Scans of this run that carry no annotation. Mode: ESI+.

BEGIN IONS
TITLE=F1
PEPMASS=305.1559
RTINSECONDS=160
139.045 138
158.934 143
171.009 149
184.026 167
186.932 113
187.071 122
190.041 119
193.960 127
203.183 135
216.924 97
217.908 95
220.880 146
228.998 162
229.052 92
233.927 97
234.936 138
263.909 108
295.876 113
305.154 999
END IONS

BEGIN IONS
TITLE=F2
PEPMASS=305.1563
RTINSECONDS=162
130.064 152
173.939 83
186.908 176
196.066 81
196.945 101
198.914 104
209.965 137
210.943 137
211.050 83
222.961 101
227.891 101
228.917 131
236.011 101
244.907 143
258.854 95
280.942 143
292.994 116
301.330 107
305.157 999
END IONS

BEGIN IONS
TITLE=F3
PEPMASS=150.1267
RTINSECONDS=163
104.059 90
107.073 129
107.092 129
116.930 86
118.060 77
120.079 482
120.099 176
121.085 105
122.096 126
134.096 594
135.104 999
136.105 124
143.044 75
150.127 236
END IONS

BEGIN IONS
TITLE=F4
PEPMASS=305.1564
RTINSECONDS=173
109.032 56
110.036 76
125.094 62
131.001 69
133.029 70
145.101 54
162.989 75
182.994 69
183.037 81
193.974 52
197.029 55
206.976 64
207.068 54
213.102 54
218.076 71
222.896 57
226.907 59
237.094 61
240.974 76
244.914 56
245.893 75
260.930 56
261.011 56
264.071 81
267.172 57
268.827 54
269.133 66
305.157 999
END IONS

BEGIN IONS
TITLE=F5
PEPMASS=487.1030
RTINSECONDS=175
143.111 129
147.076 139
187.109 108
206.061 115
211.058 175
212.107 129
225.064 113
245.020 108
255.048 999
256.049 211
258.144 108
273.049 117
273.141 105
297.158 134
304.184 129
309.160 105
320.898 137
321.943 177
322.054 165
341.975 117
349.189 137
351.200 115
366.365 127
372.873 129
395.048 125
401.179 146
403.015 129
444.163 110
END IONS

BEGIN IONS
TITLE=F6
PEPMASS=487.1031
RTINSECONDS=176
111.007 146
115.037 109
129.097 123
149.129 186
155.066 172
209.072 149
211.057 232
225.103 129
226.080 123
239.044 155
240.098 143
251.091 129
253.133 126
255.049 999
255.126 286
273.052 129
273.895 177
277.096 117
279.290 192
298.050 112
298.153 169
331.273 180
349.181 166
350.194 149
356.193 157
378.942 195
384.140 155
436.870 132
END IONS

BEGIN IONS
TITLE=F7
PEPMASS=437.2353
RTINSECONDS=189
101.953 141
139.010 133
140.143 130
148.006 128
173.059 120
175.120 104
176.918 130
187.112 138
208.043 136
234.905 183
256.019 115
257.023 120
284.120 117
290.000 99
294.061 138
316.135 143
319.886 125
326.861 128
327.120 115
337.083 110
340.126 128
369.273 123
370.977 125
380.867 190
383.957 115
387.243 146
421.211 117
437.239 999
END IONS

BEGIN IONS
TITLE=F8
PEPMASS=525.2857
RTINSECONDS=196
120.077 101
190.077 90
202.140 103
209.109 103
216.035 126
280.905 105
295.045 77
295.876 126
300.195 107
311.144 84
324.068 75
345.916 111
353.134 157
354.936 96
356.242 88
363.980 111
373.865 101
381.037 77
382.059 129
387.995 129
398.076 77
420.222 90
423.206 90
433.975 82
458.998 92
476.155 88
507.066 77
525.288 999
END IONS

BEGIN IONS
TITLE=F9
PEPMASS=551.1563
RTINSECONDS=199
116.986 83
159.092 96
166.106 98
193.041 173
194.002 75
194.881 100
211.111 77
256.918 106
257.131 98
284.996 72
285.137 72
287.074 999
288.077 80
289.075 121
297.175 82
338.008 88
352.096 96
353.004 69
361.838 72
363.062 96
375.148 77
386.355 116
389.895 74
454.240 108
455.518 95
500.242 75
515.848 78
548.626 74
END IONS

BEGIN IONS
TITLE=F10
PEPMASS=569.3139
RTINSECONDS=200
131.993 180
134.999 184
175.093 131
176.035 199
193.999 140
275.947 193
295.144 152
314.174 168
316.174 162
317.201 125
328.114 112
335.969 177
339.924 131
349.196 156
361.107 187
370.210 146
379.876 180
394.917 118
399.188 162
413.991 165
430.112 205
436.970 205
495.397 174
496.066 131
528.723 205
531.247 128
567.287 118
569.315 999
END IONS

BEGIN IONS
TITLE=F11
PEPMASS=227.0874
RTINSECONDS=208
98.961 75
101.951 202
103.950 77
105.944 85
107.016 112
114.945 100
122.033 125
130.087 79
130.948 77
139.008 139
141.009 135
142.077 60
142.951 87
146.071 999
147.076 279
148.084 104
149.095 108
155.061 54
156.057 52
160.924 71
196.125 83
199.135 96
200.954 92
208.043 100
212.072 108
215.015 67
END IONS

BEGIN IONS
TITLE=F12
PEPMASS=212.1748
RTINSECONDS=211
91.060 177
96.086 147
99.987 157
108.080 142
109.944 145
110.072 137
110.101 135
114.134 170
126.127 230
130.055 210
131.010 137
131.062 142
133.072 160
136.939 160
145.079 210
146.076 162
150.135 155
150.970 147
152.143 999
153.147 405
159.077 220
166.088 242
169.962 132
170.155 227
174.096 190
188.096 140
193.041 167
206.050 182
END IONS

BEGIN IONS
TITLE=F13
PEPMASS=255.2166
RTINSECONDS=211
96.997 158
97.073 195
112.080 250
114.104 392
116.002 185
119.087 175
124.066 168
125.096 999
126.107 188
131.039 162
132.124 201
135.075 181
154.017 185
154.120 353
157.023 181
161.033 201
163.077 188
185.921 168
186.043 198
195.187 366
196.169 818
197.177 260
199.149 218
203.033 208
213.195 171
216.934 231
231.919 201
253.205 198
END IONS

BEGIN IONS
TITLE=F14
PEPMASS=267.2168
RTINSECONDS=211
97.099 81
98.062 59
98.108 68
99.078 63
111.011 67
111.076 65
113.022 59
115.020 77
120.079 73
124.086 70
124.952 67
125.099 78
126.102 999
127.109 136
135.082 91
143.131 155
144.129 111
173.001 67
179.060 72
184.978 59
187.008 76
194.012 67
201.106 64
208.163 79
223.068 64
234.936 64
240.952 73
267.215 245
END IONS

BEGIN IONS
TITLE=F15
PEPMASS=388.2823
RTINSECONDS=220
96.086 252
122.094 177
145.103 177
150.130 177
150.972 188
155.079 170
159.127 164
161.097 184
163.144 184
164.075 235
170.038 160
170.854 170
181.128 174
197.043 191
205.907 157
226.961 170
237.064 167
246.221 215
286.948 215
294.898 167
296.873 160
297.982 181
314.125 177
319.057 174
343.202 170
358.650 222
362.293 170
388.283 999
END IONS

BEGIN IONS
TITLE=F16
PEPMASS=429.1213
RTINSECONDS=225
114.058 43
123.044 44
129.013 41
149.037 39
160.088 44
174.101 73
187.109 90
187.153 43
188.117 999
189.124 214
195.065 40
204.875 53
210.987 49
224.172 44
239.066 40
247.099 41
267.904 46
275.115 40
276.139 44
304.003 41
320.184 40
333.187 79
348.204 133
349.201 79
387.063 41
414.108 72
427.124 699
429.121 585
END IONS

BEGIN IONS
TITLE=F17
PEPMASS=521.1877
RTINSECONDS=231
140.960 84
213.114 117
240.069 172
241.064 91
270.117 93
271.765 151
272.089 999
273.095 83
296.140 83
297.103 91
353.225 88
360.129 96
363.146 91
389.852 88
403.903 83
404.499 115
417.401 83
426.147 84
435.823 110
442.479 108
452.000 89
480.492 110
498.487 96
500.488 98
504.123 86
507.497 120
518.251 88
519.273 84
END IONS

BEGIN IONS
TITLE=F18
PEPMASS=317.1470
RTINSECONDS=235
102.047 187
118.060 171
132.080 162
135.064 184
136.079 229
148.075 298
151.977 238
162.075 232
166.088 445
169.074 178
174.092 193
176.067 310
180.962 220
183.086 162
194.081 349
207.036 175
209.922 171
212.007 229
218.964 184
220.982 999
221.986 160
222.978 343
225.984 178
263.881 202
299.899 659
301.902 644
302.909 171
303.889 165
END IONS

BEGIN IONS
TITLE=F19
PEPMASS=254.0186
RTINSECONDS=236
159.087 117
167.095 97
172.089 100
178.031 164
179.031 96
199.040 152
205.967 98
206.049 398
207.048 492
211.976 102
212.983 127
213.054 147
223.989 382
224.987 156
225.984 182
226.982 122
230.994 181
231.991 302
232.997 172
237.999 335
238.999 337
240.002 332
241.004 122
245.003 194
246.003 487
247.006 410
252.007 127
254.018 999
END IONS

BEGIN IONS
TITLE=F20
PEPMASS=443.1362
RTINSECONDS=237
109.101 162
121.080 153
129.098 165
160.088 156
166.036 192
167.007 239
183.104 230
188.117 262
188.913 162
189.126 183
202.132 696
218.061 174
219.114 189
244.052 171
254.105 162
265.950 192
268.116 156
283.949 224
320.184 192
329.020 159
350.078 189
362.222 310
368.016 162
396.212 168
426.116 177
428.113 215
441.139 993
443.139 999
END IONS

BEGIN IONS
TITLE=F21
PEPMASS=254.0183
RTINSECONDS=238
98.987 173
136.009 240
161.099 176
172.996 188
178.034 272
183.032 176
192.030 188
195.919 173
196.128 173
206.048 480
207.049 440
212.949 220
218.976 173
221.054 199
224.001 363
224.056 199
224.986 255
226.988 217
231.996 384
237.815 173
237.994 246
238.999 369
239.054 185
239.997 334
246.003 381
252.012 240
252.038 176
254.017 999
END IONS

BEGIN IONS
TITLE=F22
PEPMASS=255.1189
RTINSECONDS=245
111.055 188
115.012 175
123.015 124
123.051 175
129.070 175
137.023 213
144.093 175
152.060 363
153.063 165
158.930 226
159.911 159
163.027 127
164.052 185
165.069 213
166.072 334
167.036 140
167.085 999
168.091 315
173.064 150
178.933 156
179.069 127
199.096 156
201.084 185
223.124 137
236.142 146
240.147 175
241.138 334
246.974 127
END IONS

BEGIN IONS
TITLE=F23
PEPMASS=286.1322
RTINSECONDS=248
107.086 99
109.103 88
122.009 114
128.063 89
130.065 135
131.002 104
132.051 86
132.928 86
139.073 89
142.072 104
143.062 188
144.082 324
144.907 97
145.086 88
155.061 88
169.076 589
170.079 104
187.076 94
207.134 117
217.092 125
219.103 112
224.912 97
259.120 107
260.137 101
269.109 234
270.129 89
271.110 96
286.134 999
END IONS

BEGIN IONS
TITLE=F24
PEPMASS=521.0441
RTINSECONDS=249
107.967 81
277.109 91
305.132 75
313.109 95
348.208 95
350.160 84
353.988 102
369.105 102
369.216 81
370.119 98
385.209 86
404.987 95
420.067 116
426.327 89
427.680 84
433.474 105
442.131 89
451.483 98
471.153 79
484.263 123
498.188 82
498.492 123
498.996 91
502.577 82
507.481 209
507.999 119
519.050 745
521.049 999
END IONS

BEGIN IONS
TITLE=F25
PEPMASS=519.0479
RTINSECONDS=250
113.073 164
146.097 208
156.069 186
157.103 199
159.074 170
203.081 158
213.972 158
226.059 164
253.044 161
260.111 145
261.136 173
266.033 186
308.206 135
322.200 183
333.043 151
348.111 170
350.019 158
401.215 176
413.170 202
425.177 148
426.040 170
440.242 186
443.061 148
448.262 211
498.223 170
507.277 158
517.173 158
519.051 999
END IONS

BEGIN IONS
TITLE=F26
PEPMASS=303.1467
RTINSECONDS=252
101.059 537
105.071 509
119.085 574
124.086 555
127.077 537
130.996 490
155.084 897
161.058 592
163.080 555
166.070 490
167.061 583
182.989 481
188.066 509
189.033 537
193.011 509
195.123 638
217.090 592
224.201 601
225.100 537
230.108 749
242.141 620
242.209 999
243.077 601
269.134 527
270.206 675
283.085 490
293.066 629
300.281 490
END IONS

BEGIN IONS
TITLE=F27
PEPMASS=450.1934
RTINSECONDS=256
102.040 123
125.021 108
162.108 113
164.101 110
205.182 128
236.978 112
237.147 113
256.906 167
265.091 128
283.054 112
303.154 162
305.177 206
328.190 519
329.187 203
331.907 117
341.089 112
349.126 123
356.370 115
365.196 119
374.197 999
375.201 294
376.201 153
378.167 162
382.231 117
388.191 126
389.224 117
406.207 130
450.199 365
END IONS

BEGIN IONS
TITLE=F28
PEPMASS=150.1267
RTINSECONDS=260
83.116 38
94.070 58
103.051 40
105.061 39
106.071 59
107.074 95
107.090 42
117.059 50
118.064 33
120.081 228
121.094 53
122.094 53
123.093 48
124.075 39
130.069 59
132.083 43
133.100 33
134.097 453
134.940 56
135.105 999
136.108 201
148.112 45
150.127 193
END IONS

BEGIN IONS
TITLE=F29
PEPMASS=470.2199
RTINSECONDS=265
156.072 150
166.049 169
169.110 156
170.061 202
173.114 178
178.882 175
182.128 223
218.002 156
221.081 169
224.038 190
236.093 202
238.079 171
242.190 193
251.946 193
256.863 187
270.062 193
288.123 160
293.969 153
298.112 199
314.831 187
319.065 193
321.169 156
360.107 361
439.925 169
453.214 187
454.213 162
468.315 169
470.220 999
END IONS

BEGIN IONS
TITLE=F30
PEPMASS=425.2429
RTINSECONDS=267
157.050 152
161.059 147
191.077 186
193.110 164
214.054 164
229.096 274
231.914 152
238.925 140
241.098 309
281.092 147
283.141 999
284.151 198
286.160 228
295.028 169
297.158 147
308.150 162
311.171 284
312.172 233
315.121 186
323.176 215
323.878 203
341.192 377
342.188 242
343.194 142
353.247 145
359.171 157
391.190 166
425.243 377
END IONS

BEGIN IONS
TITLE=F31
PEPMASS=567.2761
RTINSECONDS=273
107.965 208
145.051 215
150.091 156
150.975 156
169.089 156
192.105 163
232.942 179
235.140 208
267.116 163
270.045 166
285.965 208
300.147 202
300.916 202
314.972 176
320.157 172
323.008 153
332.909 166
351.226 156
356.039 166
371.211 153
397.247 156
402.085 189
431.124 169
431.525 160
478.243 172
495.159 156
524.171 156
567.279 999
END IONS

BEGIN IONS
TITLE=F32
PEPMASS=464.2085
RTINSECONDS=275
102.038 83
115.039 102
147.020 41
186.919 57
197.091 55
235.098 50
253.076 74
260.149 53
265.071 49
274.146 43
319.192 62
339.158 43
342.208 92
343.209 44
344.219 80
351.166 79
352.154 71
366.228 43
371.695 42
378.207 77
388.211 999
389.217 325
392.188 69
402.208 126
414.234 43
420.221 178
421.225 86
464.211 347
END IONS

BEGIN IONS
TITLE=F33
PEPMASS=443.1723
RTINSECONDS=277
125.032 169
142.951 159
148.043 161
167.842 161
189.065 265
203.084 164
214.135 156
249.108 161
249.973 177
267.108 189
277.093 166
277.169 151
283.121 242
285.117 154
293.124 184
303.090 202
307.142 547
308.144 151
309.160 194
314.016 154
317.131 151
329.107 232
343.120 381
345.130 161
373.136 222
385.133 585
404.179 177
443.173 999
END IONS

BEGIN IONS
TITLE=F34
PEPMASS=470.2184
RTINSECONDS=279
124.097 172
129.074 176
133.105 208
136.058 179
139.005 215
151.080 182
159.080 202
169.074 182
173.135 205
199.029 221
207.054 225
221.093 208
229.031 221
233.033 179
247.021 189
263.173 205
265.120 247
286.096 189
309.084 172
312.107 195
322.079 182
353.042 166
391.902 192
405.224 218
428.191 228
433.218 189
468.259 215
470.221 999
END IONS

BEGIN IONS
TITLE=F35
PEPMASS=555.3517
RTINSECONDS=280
139.113 136
146.958 117
149.110 121
173.054 111
183.151 125
199.099 142
216.009 117
216.132 140
227.144 117
236.017 113
253.022 113
294.174 117
316.089 111
316.164 121
318.106 115
321.151 182
350.004 142
363.684 132
366.201 125
375.113 132
378.091 150
409.192 121
410.316 127
479.327 123
496.289 186
520.301 119
553.293 109
555.352 999
END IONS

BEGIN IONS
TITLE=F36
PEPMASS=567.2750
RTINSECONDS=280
114.092 92
120.049 100
159.091 79
185.035 84
194.085 108
199.096 84
209.084 90
233.116 90
244.068 81
271.031 87
314.150 124
327.182 105
355.191 95
366.213 79
404.119 81
408.954 97
409.437 140
418.190 79
423.076 89
423.948 121
432.158 110
443.208 82
445.234 82
449.313 95
492.179 94
498.899 90
541.244 89
567.280 999
END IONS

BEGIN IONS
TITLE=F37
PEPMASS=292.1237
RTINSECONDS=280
53.033 344
105.067 373
117.065 246
122.976 258
131.000 500
131.117 237
141.054 237
143.059 258
143.087 282
144.051 258
147.114 237
151.053 291
160.083 242
174.037 262
177.051 270
180.068 266
197.057 242
219.021 262
226.122 434
231.136 270
235.075 254
236.069 258
244.134 999
247.062 450
253.136 385
262.134 246
274.109 319
277.101 315
END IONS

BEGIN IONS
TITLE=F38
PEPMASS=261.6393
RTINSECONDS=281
128.986 739
130.073 739
130.999 726
144.055 649
147.114 713
154.982 701
172.081 701
178.050 999
187.084 701
196.083 909
197.124 739
203.186 701
205.046 726
213.134 817
222.130 779
229.161 909
235.116 882
257.138 688
259.056 701
END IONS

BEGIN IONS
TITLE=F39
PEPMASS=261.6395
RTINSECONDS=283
107.086 726
112.991 678
125.059 666
134.941 654
136.974 512
137.095 642
143.988 619
155.066 571
163.042 571
173.143 821
176.067 631
185.019 892
187.076 762
198.056 880
198.919 619
201.098 714
202.059 512
207.114 654
210.955 666
222.801 714
232.074 737
233.109 547
244.135 904
251.126 999
253.139 737
END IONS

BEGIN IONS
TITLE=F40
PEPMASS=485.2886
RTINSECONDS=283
128.075 234
130.071 230
158.089 223
191.061 219
222.085 212
231.174 262
262.918 198
264.932 216
269.192 190
314.079 198
314.160 198
317.194 194
328.147 216
337.247 341
337.277 219
339.250 187
367.425 183
407.161 198
411.166 190
411.223 194
412.281 999
413.287 331
422.854 198
428.092 190
430.300 309
448.237 262
483.251 323
483.289 244
END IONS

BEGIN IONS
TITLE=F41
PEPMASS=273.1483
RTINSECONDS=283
91.054 480
105.069 472
127.072 480
128.988 542
154.082 558
159.120 511
170.964 457
173.135 472
177.053 457
183.107 480
192.096 519
192.930 465
194.088 496
195.106 511
204.115 449
214.097 503
232.114 565
244.124 999
252.165 496
264.139 627
271.188 743
END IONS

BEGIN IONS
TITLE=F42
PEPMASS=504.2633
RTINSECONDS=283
99.078 191
116.090 239
134.062 208
164.116 191
206.979 201
214.919 222
217.131 187
233.118 198
246.138 232
256.956 184
260.089 201
281.019 191
282.095 205
294.116 208
295.106 281
327.059 191
327.311 191
328.212 191
356.035 194
378.064 215
390.172 191
419.187 187
430.241 212
468.216 212
502.261 378
502.304 208
502.351 368
504.266 999
END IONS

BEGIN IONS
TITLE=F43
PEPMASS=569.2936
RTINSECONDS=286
112.054 69
145.096 62
149.008 61
191.063 64
203.058 64
210.146 84
216.123 69
219.008 64
229.124 62
263.121 62
275.161 78
297.185 110
298.064 67
315.060 75
327.127 63
353.183 80
374.192 78
419.064 69
451.246 85
455.110 62
455.185 66
508.968 69
542.805 64
552.352 73
553.194 72
564.565 73
567.292 96
569.289 999
END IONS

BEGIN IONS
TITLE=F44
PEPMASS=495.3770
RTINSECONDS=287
107.092 171
116.071 254
149.091 171
157.108 173
158.082 331
176.038 246
196.095 153
203.182 168
217.090 176
220.862 205
243.064 163
250.127 168
281.062 160
285.137 150
291.103 163
292.010 189
292.909 160
321.137 202
321.205 150
344.224 150
359.997 181
362.243 199
418.295 603
419.304 241
438.144 158
477.370 999
478.375 554
495.380 347
END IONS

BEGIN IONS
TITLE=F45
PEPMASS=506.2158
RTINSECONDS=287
132.081 65
142.942 54
144.041 57
187.028 56
188.036 104
224.122 66
262.047 55
263.089 60
265.019 54
269.081 74
285.074 54
289.178 62
306.099 56
317.194 73
336.050 54
340.394 61
341.169 58
376.240 55
376.257 56
376.264 80
383.263 55
386.265 73
409.075 66
431.219 56
437.220 59
474.169 58
504.328 59
506.219 999
END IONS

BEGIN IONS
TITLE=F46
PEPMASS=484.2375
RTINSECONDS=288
116.075 58
121.105 63
149.088 56
154.999 66
166.052 71
173.051 73
175.141 61
214.100 58
237.125 64
239.100 66
250.108 58
256.220 62
267.055 64
291.076 74
307.152 60
320.873 57
330.119 67
344.238 82
346.884 64
355.075 58
376.216 72
419.253 61
426.221 65
451.196 62
452.208 111
454.202 59
482.263 71
484.236 999
END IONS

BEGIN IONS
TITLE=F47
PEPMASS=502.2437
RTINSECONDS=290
95.090 170
102.001 164
109.107 191
136.123 188
154.054 194
166.051 999
203.138 182
208.061 398
209.149 197
221.107 206
242.928 237
249.036 173
267.132 182
271.155 179
276.156 182
287.194 219
291.065 203
306.106 182
322.093 528
329.096 167
341.236 191
341.993 210
343.150 210
345.210 167
361.217 246
448.704 173
482.285 188
485.272 182
END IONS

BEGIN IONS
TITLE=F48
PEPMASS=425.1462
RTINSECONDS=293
142.066 36
170.059 371
171.061 114
224.068 999
225.072 148
226.017 33
240.034 44
241.044 32
242.078 139
244.026 59
258.043 96
259.046 54
276.054 65
277.052 30
END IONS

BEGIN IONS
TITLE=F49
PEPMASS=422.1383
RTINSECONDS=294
170.060 960
171.062 107
221.059 165
224.068 999
230.065 38
240.032 221
241.031 33
242.079 140
244.031 52
258.044 462
259.047 91
262.041 32
272.057 57
276.053 243
277.059 43
290.070 50
409.083 32
END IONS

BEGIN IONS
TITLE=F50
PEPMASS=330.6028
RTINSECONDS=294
115.036 116
142.064 101
160.070 162
170.061 999
171.062 275
185.092 145
191.006 101
203.073 160
208.006 263
220.023 119
223.092 99
238.030 107
240.032 224
241.043 130
243.089 132
244.020 182
250.225 134
255.879 138
258.045 239
262.037 189
266.074 118
270.998 107
276.052 175
281.199 101
287.050 121
287.086 108
291.015 114
305.063 105
END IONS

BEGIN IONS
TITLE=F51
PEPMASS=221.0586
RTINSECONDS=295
104.058 90
115.053 538
130.978 158
132.005 120
132.979 106
142.066 393
143.049 142
145.185 120
148.179 128
155.042 150
159.055 197
160.991 117
169.051 85
170.060 999
170.094 142
171.061 128
176.977 139
177.019 134
178.090 120
179.000 104
179.962 134
186.998 117
202.226 85
207.031 145
208.005 652
209.006 156
214.007 98
219.121 120
END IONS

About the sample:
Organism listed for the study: Scleractinia
Acquired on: maXis
Preparation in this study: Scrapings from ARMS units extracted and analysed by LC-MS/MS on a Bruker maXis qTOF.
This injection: method: maXis qTOF LC-MS; setting: coral reef with pH gradient, Papua New Guinea; material: ARMS unit scrapings
Dataset: Papua New Guinea pH gradient ARMS
